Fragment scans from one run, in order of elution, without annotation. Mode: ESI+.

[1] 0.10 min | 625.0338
289.942 3
331.953 3
333.947 2
351.959 2
373.965 2
393.972 6
413.978 4
415.972 3
455.988 4
457.981 2
475.994 4
477.989 8
478.989 2
540.005 15
541.006 5
558.017 6
622.028 100
623.031 33

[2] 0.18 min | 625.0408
287.948 2
289.945 2
331.954 4
351.962 3
353.958 2
373.964 2
393.971 5
413.978 3
415.971 4
455.987 4
475.993 5
477.989 8
540.007 17
541.007 4
558.016 6
559.018 2
622.028 100
623.030 37

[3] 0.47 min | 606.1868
102.053 3
113.020 3
126.080 15
127.081 4
128.046 14
129.051 3
131.033 4
138.055 3
141.020 10
154.060 2
159.030 5
160.039 3
172.073 100
173.075 9
217.119 5
348.104 66
349.107 18
350.112 3

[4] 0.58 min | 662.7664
121.029 21
126.054 26
138.055 16
151.040 19
167.035 42
179.035 17
186.077 32
189.124 37
196.058 16
197.046 29
204.088 36
214.070 18
215.056 21
270.144 34
274.092 100
275.095 21
292.104 30
377.200 21

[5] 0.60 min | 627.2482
121.029 31
126.056 31
138.055 19
166.050 15
167.035 44
168.065 17
186.077 24
189.089 32
196.063 18
197.046 33
204.086 49
215.057 17
232.083 18
274.092 100
292.100 37
306.167 15
366.139 12
624.033 25

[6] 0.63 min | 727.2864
121.029 12
138.055 14
167.035 28
179.033 16
186.075 19
197.045 41
204.087 25
232.084 12
256.083 16
274.093 100
292.102 34
300.119 20
318.131 17
366.142 11
389.207 11
399.186 20
417.195 17
506.244 27

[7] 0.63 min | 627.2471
121.028 30
126.055 28
138.056 13
144.068 15
167.035 51
168.064 27
179.031 12
186.075 30
189.089 17
196.062 25
197.045 46
204.087 82
232.080 16
256.082 17
274.093 100
292.102 27
306.167 21
624.036 22

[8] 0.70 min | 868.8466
121.029 14
151.040 13
179.033 12
186.077 19
197.045 23
204.087 11
215.056 17
217.119 17
256.084 12
274.093 100
275.095 12
276.101 12
292.102 39
555.237 33
573.250 25
603.299 14
789.361 26
790.363 14

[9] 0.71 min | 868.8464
121.028 14
138.057 15
167.034 31
171.113 13
179.035 16
186.077 12
196.062 12
197.044 27
204.088 24
217.120 26
256.082 13
274.092 100
275.096 17
292.105 31
555.241 22
573.247 19
603.296 17
789.362 20

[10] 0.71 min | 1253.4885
126.056 21
186.076 31
189.090 16
204.087 100
205.090 16
274.093 70
292.103 52
306.167 40
366.138 20
495.183 52
496.182 18
509.245 17
657.235 18
800.339 30
801.341 12
948.330 15
962.393 12
1253.488 13

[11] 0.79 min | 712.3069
121.029 12
167.034 38
179.034 17
186.077 27
196.062 12
197.046 25
204.087 18
214.073 11
215.055 15
232.078 11
256.079 24
274.092 100
275.095 21
292.104 32
476.281 73
477.285 18
679.359 93
680.362 35

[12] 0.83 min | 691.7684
121.028 17
144.067 11
151.040 14
167.035 39
179.031 12
186.077 19
196.059 23
197.045 21
199.071 12
201.121 17
204.085 36
215.057 14
219.135 23
274.093 100
275.095 17
292.103 17
300.113 12
435.210 20

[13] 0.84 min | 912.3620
121.027 10
138.056 11
151.041 11
167.036 21
179.033 13
186.078 11
197.045 20
204.087 20
217.122 19
256.083 20
274.092 100
275.095 10
292.103 35
624.253 10
660.281 28
661.292 10
876.396 28
877.388 11

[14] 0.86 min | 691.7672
121.030 15
126.055 15
151.038 11
166.051 14
167.035 31
168.065 15
186.077 27
197.045 25
201.124 13
204.087 17
214.073 23
215.055 11
217.120 11
219.135 24
274.092 100
275.092 13
292.102 24
435.208 24

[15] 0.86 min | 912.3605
167.033 22
168.066 10
179.034 12
196.063 10
197.046 20
204.087 28
217.119 11
274.092 100
275.098 17
292.100 26
603.294 20
624.262 10
642.273 10
660.285 24
661.287 9
840.371 9
876.394 27
877.393 22

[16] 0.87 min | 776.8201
121.025 11
138.056 11
167.034 32
186.080 10
197.045 19
204.085 22
229.117 11
256.083 17
274.093 100
275.098 16
276.097 12
292.102 12
377.201 16
399.187 23
417.195 13
498.254 20
516.263 20
605.316 29

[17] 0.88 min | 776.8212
121.029 13
167.034 25
179.035 13
186.077 14
196.062 11
197.046 22
204.087 21
229.119 18
274.092 100
275.095 14
292.103 43
377.206 11
399.187 22
417.197 15
498.254 13
516.263 13
605.315 33
606.315 16

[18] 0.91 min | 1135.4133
126.058 14
138.055 45
168.064 30
169.073 10
179.036 11
184.064 9
186.076 23
197.047 21
204.088 89
205.088 10
214.074 10
274.094 100
275.095 15
292.103 52
366.138 61
528.187 19
657.233 17
1077.407 10

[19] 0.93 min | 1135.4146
138.057 30
167.034 20
168.066 45
186.077 19
197.045 17
204.087 100
205.090 10
256.082 10
274.093 86
275.096 15
292.101 46
293.110 12
366.139 59
367.147 12
528.190 11
657.230 17
755.283 9
857.313 10

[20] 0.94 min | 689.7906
121.029 15
167.034 33
179.034 15
186.076 24
196.060 13
197.044 23
204.088 35
214.073 17
215.056 19
219.133 19
232.081 12
256.083 20
274.093 100
275.096 14
292.101 24
300.119 12
399.188 12
435.210 20

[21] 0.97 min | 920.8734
126.049 10
167.034 22
179.032 10
186.073 8
197.044 9
204.087 28
217.120 10
256.083 9
274.092 100
275.097 12
292.103 39
293.106 12
603.306 10
624.248 9
660.278 17
661.292 9
876.390 24
877.398 11

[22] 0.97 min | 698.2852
126.057 15
166.049 12
167.034 16
179.034 13
182.050 13
186.080 27
197.045 24
204.086 17
214.074 19
215.057 22
215.141 17
217.079 12
234.111 22
256.080 13
274.092 100
292.103 23
448.239 17
495.177 12

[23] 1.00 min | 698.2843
121.028 11
151.041 17
166.052 13
167.034 26
179.035 15
186.074 17
197.044 15
204.088 16
215.059 12
216.097 16
232.081 15
234.109 19
256.084 23
274.093 100
292.106 13
329.180 15
430.226 11
448.236 22

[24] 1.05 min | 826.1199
126.059 5
127.047 4
138.054 7
144.082 4
146.060 6
188.072 49
189.074 6
205.096 17
231.097 5
233.151 4
274.099 4
477.974 4
506.051 4
540.004 4
622.029 100
622.959 4
623.035 22
624.043 4

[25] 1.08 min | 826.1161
96.023 5
170.058 5
171.112 5
188.070 45
189.073 8
205.097 12
206.102 5
289.069 4
314.061 5
425.477 5
470.217 4
477.984 5
540.001 6
559.052 4
622.026 100
623.035 17
624.027 8
661.229 5

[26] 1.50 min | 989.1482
106.065 16
130.067 5
151.087 6
160.043 7
174.058 13
175.087 18
189.070 7
191.086 11
192.070 5
209.092 10
216.088 5
261.103 5
279.115 17
307.111 51
324.137 100
325.140 21
326.135 6
368.127 22

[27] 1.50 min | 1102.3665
151.089 9
160.043 6
174.062 10
175.086 15
189.072 8
204.088 7
209.089 14
210.101 9
274.097 7
279.107 6
307.109 14
308.106 5
309.113 9
324.138 100
325.140 20
326.134 12
368.127 89
369.131 21

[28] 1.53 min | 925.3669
126.056 23
138.056 29
175.088 30
186.080 21
204.089 27
261.105 27
274.093 45
279.117 28
292.101 40
306.165 24
307.112 65
308.118 21
324.137 100
325.143 21
368.127 28
495.180 28
496.199 21
534.279 52

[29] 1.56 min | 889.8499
126.058 20
138.057 26
168.061 17
179.036 17
186.078 20
197.044 17
204.089 38
217.124 16
274.091 100
279.120 12
292.109 22
316.107 15
324.141 22
366.145 15
555.230 17
573.254 15
603.290 16
789.358 33

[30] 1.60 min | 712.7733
121.027 14
126.055 15
167.034 37
179.034 48
182.045 27
186.077 26
196.061 18
197.046 29
201.125 19
204.087 43
219.134 29
274.092 100
292.102 19
300.119 20
316.104 65
317.108 16
334.112 19
435.207 47

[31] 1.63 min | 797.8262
121.028 17
167.035 39
179.035 30
186.077 20
196.064 18
197.045 19
204.088 21
229.118 18
256.081 18
274.093 100
275.097 16
292.103 24
316.103 42
334.115 22
417.199 16
498.254 18
516.266 22
605.313 28

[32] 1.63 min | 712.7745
121.030 35
126.055 22
138.057 25
151.038 26
167.034 27
168.065 25
179.034 60
186.077 51
196.061 32
201.126 33
204.089 57
274.092 100
292.101 26
298.093 22
300.116 23
316.103 67
334.113 30
435.210 37

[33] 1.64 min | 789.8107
126.055 24
138.054 20
167.034 30
168.066 16
197.046 32
204.087 35
214.074 18
215.057 17
227.104 20
232.082 18
274.093 100
292.103 40
314.131 15
344.182 77
345.185 15
366.137 13
431.216 16
631.292 27

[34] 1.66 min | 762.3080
121.028 36
138.057 20
167.034 22
179.033 25
186.075 22
189.089 19
197.046 16
204.085 29
214.071 15
229.117 15
256.079 16
274.093 100
292.102 41
316.103 35
399.190 16
417.192 14
534.276 41
535.276 18

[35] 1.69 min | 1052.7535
126.054 8
138.057 11
144.065 8
151.036 7
167.035 16
168.066 8
186.078 22
196.060 7
197.045 13
204.088 42
214.072 6
256.080 10
274.092 100
275.094 14
292.103 43
293.103 7
366.139 10
495.178 11

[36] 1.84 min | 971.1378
106.065 29
107.068 2
160.044 15
174.055 17
175.059 2
191.083 3
192.048 20
193.053 2
211.073 4
274.092 2
305.096 2
333.091 3
350.117 29
351.121 5
352.116 2
622.029 100
623.032 15
624.030 2

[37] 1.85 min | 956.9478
126.055 8
167.035 14
168.066 5
179.035 5
186.075 9
197.045 18
204.087 30
214.071 5
215.056 7
215.139 7
232.083 6
256.081 10
274.093 100
275.096 16
292.103 34
495.180 5
751.434 11
752.439 7

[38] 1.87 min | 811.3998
126.055 25
138.056 14
144.067 14
167.034 22
186.076 34
197.045 20
204.087 57
211.145 11
215.056 9
215.139 28
256.082 9
274.092 100
275.096 11
292.104 28
308.197 10
366.141 10
751.434 22
752.433 12

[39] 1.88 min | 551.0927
106.065 100
114.037 17
146.060 23
160.043 66
161.044 17
174.057 21
191.081 59
201.067 50
222.058 16
249.070 36
259.071 42
267.081 17
277.065 36
278.050 28
295.076 27
312.101 47
333.090 89
334.091 18

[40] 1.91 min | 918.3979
138.056 8
167.035 13
186.074 11
197.047 14
204.087 25
232.080 9
238.074 7
256.085 10
274.092 100
275.097 9
292.103 20
366.142 13
495.181 7
545.293 34
546.290 13
655.370 11
888.462 21
889.470 12

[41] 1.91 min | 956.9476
126.055 15
138.057 15
167.035 21
168.067 9
197.046 33
204.088 32
205.095 8
213.122 11
215.140 9
229.158 11
256.080 10
274.093 100
275.094 17
292.102 34
293.109 10
314.168 11
366.138 16
751.433 9

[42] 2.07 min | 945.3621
114.037 3
160.043 100
161.046 10
162.037 4
191.082 13
319.243 2
337.253 8
338.258 3
350.116 51
351.120 9
462.265 34
463.269 12
464.267 6
480.275 15
481.277 6
498.287 11
499.288 4
516.296 3

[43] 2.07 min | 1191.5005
337.252 10
462.267 100
463.270 28
464.267 8
480.277 67
481.280 20
482.277 5
498.288 67
499.291 18
500.289 5
516.297 14
517.303 4
1013.578 12
1014.580 7
1031.587 12
1032.589 8
1111.542 9
1112.548 5

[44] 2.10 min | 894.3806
126.021 4
199.151 4
208.067 4
301.120 4
319.240 6
337.251 28
338.256 9
462.266 100
463.269 26
464.269 12
480.276 60
481.276 19
482.273 6
483.281 4
498.287 29
499.287 10
500.285 5
516.299 7

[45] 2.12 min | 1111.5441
126.021 6
159.090 6
159.114 6
319.243 6
337.253 23
355.266 8
462.267 69
463.272 21
464.274 11
480.277 100
481.280 29
482.279 12
498.286 40
499.293 19
516.300 7
673.241 16
674.255 7
1031.572 13

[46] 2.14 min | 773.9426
126.022 42
159.118 4
161.132 5
208.064 5
319.242 7
337.252 26
338.257 6
355.263 16
356.266 4
450.266 4
462.267 51
463.269 15
464.268 4
480.277 100
481.280 30
482.278 8
498.288 12
499.291 3

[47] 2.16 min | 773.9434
126.022 54
159.117 5
161.133 7
208.065 7
314.141 4
319.242 7
337.253 26
338.255 7
355.262 19
356.266 5
450.267 5
462.266 57
463.270 20
464.269 6
480.277 100
481.279 32
482.278 10
498.286 15

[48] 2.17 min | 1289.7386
126.022 10
337.249 6
462.266 31
463.266 5
478.261 4
480.277 100
481.281 38
482.277 9
496.271 9
497.275 3
498.287 26
499.292 12
514.279 5
516.297 8
517.301 5
1031.590 17
1032.592 14
1033.588 4

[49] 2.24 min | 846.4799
126.021 4
208.064 3
227.144 5
267.174 10
285.185 4
313.180 4
319.243 5
331.189 8
337.253 27
338.255 5
462.266 100
463.270 31
464.269 10
480.277 26
481.279 10
498.285 9
499.289 4
516.298 3

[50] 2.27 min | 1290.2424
462.163 7
462.267 100
463.270 52
464.271 14
480.277 70
481.279 22
482.280 9
498.285 76
499.291 22
500.291 7
516.300 27
517.303 12
538.283 17
1031.496 7
1031.586 34
1032.589 17
1033.547 8
1033.597 19

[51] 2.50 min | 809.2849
160.044 9
190.086 7
205.096 7
255.111 7
286.135 8
299.139 100
300.140 22
301.117 10
302.122 8
315.137 6
317.115 13
409.129 6
411.156 10
475.156 6
515.223 8
516.225 10
603.178 7
809.284 57

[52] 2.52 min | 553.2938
85.027 54
93.068 67
107.086 45
122.032 86
130.053 89
130.083 48
143.087 51
144.101 77
145.102 66
160.045 46
175.141 43
184.073 46
189.165 54
321.258 93
333.207 72
452.278 50
551.384 50
553.293 100

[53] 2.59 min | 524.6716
106.064 30
114.037 33
160.044 100
161.046 9
162.040 11
163.085 12
165.091 13
173.073 19
191.082 10
201.067 20
213.067 20
217.064 10
241.060 10
248.104 8
259.072 24
287.084 10
333.090 49
334.095 11

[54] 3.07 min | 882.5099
86.096 2
104.107 23
105.109 1
184.074 68
185.077 5
186.078 1
258.111 3
285.242 2
391.227 1
437.193 2
450.296 7
451.303 2
468.309 100
469.311 25
470.260 1
470.313 5

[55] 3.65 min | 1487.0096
104.106 20
105.108 3
184.073 15
185.074 3
478.335 5
496.339 100
497.344 29
510.353 4
518.323 7
519.311 4
599.440 3
600.441 3
991.588 7
991.673 36
992.672 24
993.682 5
994.682 3
1013.656 4

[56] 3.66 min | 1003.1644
86.093 5
104.107 46
125.062 5
184.075 50
198.093 6
459.247 48
460.250 9
478.325 6
496.340 100
497.343 36
498.345 8
508.342 11
510.348 6
518.319 69
519.326 14
520.319 9
991.674 11
992.674 12

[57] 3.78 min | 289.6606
104.107 63
112.992 16
124.998 18
131.002 14
136.932 16
154.943 18
162.949 15
167.026 19
181.027 17
184.074 100
190.965 51
192.957 21
198.968 17
210.969 14
216.980 18
238.000 18
240.100 14
256.004 16

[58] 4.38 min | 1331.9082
104.107 43
105.111 5
184.076 5
297.102 5
487.235 6
487.278 26
488.289 7
524.368 18
525.378 9
544.369 5
546.351 100
547.249 4
547.357 24
548.358 6
1066.715 5
1067.205 6
1069.712 23
1070.730 19

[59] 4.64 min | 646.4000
165.092 5
166.094 2
181.011 1
187.077 2
199.021 11
217.038 1
315.200 1
451.352 1
452.350 1
468.355 2
469.365 100
470.285 1
470.368 38
471.370 8
472.373 1
627.387 3
628.388 2
646.396 6

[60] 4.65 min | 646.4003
163.001 2
165.091 5
166.094 2
181.009 3
184.075 2
187.071 2
199.022 11
217.035 1
331.181 2
451.359 2
468.352 2
469.256 2
469.365 100
470.367 35
471.369 7
627.388 5
628.396 2
646.400 6

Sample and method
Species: Mus musculus
Mass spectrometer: impact
Study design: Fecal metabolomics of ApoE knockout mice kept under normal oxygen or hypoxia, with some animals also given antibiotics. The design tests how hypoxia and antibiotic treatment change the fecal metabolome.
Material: feces
Genotype: ApoE knockout
Dataset: ApoE-Knockout Mice Hypoxia Antibiotics
